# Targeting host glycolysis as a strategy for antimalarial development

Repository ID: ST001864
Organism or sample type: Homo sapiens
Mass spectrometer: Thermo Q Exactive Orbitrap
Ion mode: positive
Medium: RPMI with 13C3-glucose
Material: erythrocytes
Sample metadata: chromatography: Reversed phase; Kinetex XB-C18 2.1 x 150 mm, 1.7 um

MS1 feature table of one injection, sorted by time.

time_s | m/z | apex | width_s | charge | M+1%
63 | 408.919 | 2.8e5 | 5 | - | -
63 | 560.869 | 2.7e5 | 5 | - | -
63 | 728.791 | 2.4e5 | 5 | - | -
63 | 129.053 | 2.2e5 | 11 | - | -
63 | 712.817 | 2.1e5 | 5 | - | -
63 | 165.089 | 2.0e5 | 7 | - | -
63 | 628.856 | 1.8e5 | 4 | - | -
63 | 238.903 | 1.8e5 | 5 | - | -
63 | 812.753 | 1.8e5 | 4 | - | -
63 | 796.779 | 1.8e5 | 3 | - | -
63 | 526.827 | 1.6e5 | 4 | - | -
63 | 390.851 | 1.5e5 | 4 | - | -
63 | 828.727 | 1.5e5 | 3 | - | -
63 | 476.907 | 1.4e5 | 3 | - | -
63 | 358.903 | 1.4e5 | 4 | - | -
63 | 510.853 | 1.4e5 | 3 | - | -
63 | 880.740 | 1.2e5 | 3 | - | -
63 | 696.843 | 1.2e5 | 3 | - | -
63 | 610.789 | 1.1e5 | 3 | - | -
63 | 662.802 | 1.1e5 | 3 | - | -
63 | 578.841 | 9.8e4 | 3 | - | -
63 | 418.874 | 8.8e4 | 3 | - | -
64 | 608.791 | 2.7e5 | 5 | - | -
64 | 744.766 | 2.4e5 | 5 | - | -
64 | 540.804 | 2.3e5 | 5 | - | -
64 | 692.752 | 1.5e5 | 4 | - | -
64 | 220.935 | 1.4e5 | 3 | - | -
64 | 760.740 | 1.3e5 | 4 | - | -
64 | 594.814 | 1.3e5 | 4 | - | -
64 | 780.805 | 1.2e5 | 3 | - | -
64 | 135.003 | 1.2e5 | 6 | - | -
64 | 678.776 | 1.1e5 | 4 | - | -
64 | 152.947 | 9.6e4 | 4 | - | -
64 | 542.801 | 8.4e4 | 3 | - | -
65 | 185.115 | 2.3e5 | 11 | - | -
65 | 245.115 | 2.1e5 | 10 | - | -
65 | 336.844 | 1.8e5 | 4 | - | -
65 | 624.765 | 1.3e5 | 4 | - | -
65 | 79.991 | 1.2e5 | 4 | - | -
65 | 193.063 | 1.1e5 | 5 | - | -
66 | 430.914 | 3.5e5 | 6 | - | -
66 | 868.694 | 2.7e5 | 4 | - | -
66 | 650.850 | 2.4e5 | 6 | - | -
66 | 374.809 | 2.0e5 | 3 | - | -
66 | 187.073 | 1.9e5 | 9 | - | -
66 | 294.939 | 1.8e5 | 6 | - | -
66 | 351.099 | 1.8e5 | 7 | - | -
66 | 138.032 | 1.8e5 | 8 | - | -
66 | 600.835 | 1.7e5 | 4 | - | -
66 | 498.901 | 1.7e5 | 5 | - | -
66 | 740.753 | 1.4e5 | 5 | - | -
66 | 820.773 | 1.4e5 | 3 | - | -
66 | 514.780 | 1.3e5 | 3 | - | -
66 | 313.036 | 1.1e5 | 5 | - | -
66 | 483.076 | 1.0e5 | 5 | - | -
66 | 335.125 | 8.7e4 | 3 | - | -
67 | 528.756 | 3.5e5 | 3 | - | -
67 | 678.706 | 3.4e5 | 3 | - | -
67 | 155.079 | 3.4e5 | 8 | - | -
67 | 344.984 | 3.1e5 | 5 | - | -
67 | 329.010 | 2.9e5 | 6 | - | -
67 | 802.799 | 2.8e5 | 5 | - | -
67 | 223.025 | 2.7e5 | 5 | - | -
67 | 816.679 | 2.6e5 | 4 | - | -
67 | 886.760 | 2.5e5 | 5 | - | -
67 | 126.921 | 2.2e5 | 4 | - | -
67 | 884.666 | 2.2e5 | 4 | - | -
67 | 169.095 | 2.2e5 | 7 | - | -
67 | 166.951 | 2.1e5 | 6 | - | -
67 | 171.053 | 2.0e5 | 5 | - | -
67 | 830.655 | 2.0e5 | 3 | - | -
67 | 458.770 | 1.8e5 | 3 | - | -
67 | 748.738 | 1.7e5 | 3 | - | -
67 | 360.958 | 1.5e5 | 4 | - | -
67 | 680.705 | 1.5e5 | 3 | - | -
67 | 610.719 | 1.5e5 | 3 | - | -
67 | 790.720 | 1.4e5 | 3 | - | -
67 | 498.806 | 1.4e5 | 3 | - | -
67 | 167.079 | 1.4e5 | 6 | - | -
67 | 756.727 | 1.4e5 | 3 | - | -
67 | 749.739 | 1.4e5 | 3 | - | -
67 | 824.714 | 1.3e5 | 3 | - | -
67 | 762.668 | 1.3e5 | 3 | - | -
67 | 480.959 | 1.2e5 | 3 | - | -
67 | 722.733 | 1.2e5 | 3 | - | -
67 | 775.744 | 1.2e5 | 4 | - | -
67 | 672.766 | 1.2e5 | 3 | - | -
67 | 430.818 | 1.2e5 | 3 | - | -
67 | 448.886 | 1.2e5 | 3 | - | -
67 | 832.654 | 1.1e5 | 3 | - | -
67 | 261.023 | 1.1e5 | 5 | - | -
67 | 412.971 | 1.1e5 | 3 | - | -
67 | 548.947 | 1.0e5 | 3 | - | -
67 | 152.047 | 8.5e4 | 5 | - | -
67 | 596.743 | 3.1e5 | 3 | - | -
67 | 748.692 | 2.7e5 | 3 | - | -
67 | 176.936 | 2.4e5 | 5 | - | -
67 | 229.120 | 1.9e5 | 8 | - | -
67 | 150.977 | 1.6e5 | 6 | - | -
67 | 429.240 | 1.2e5 | 8 | - | -
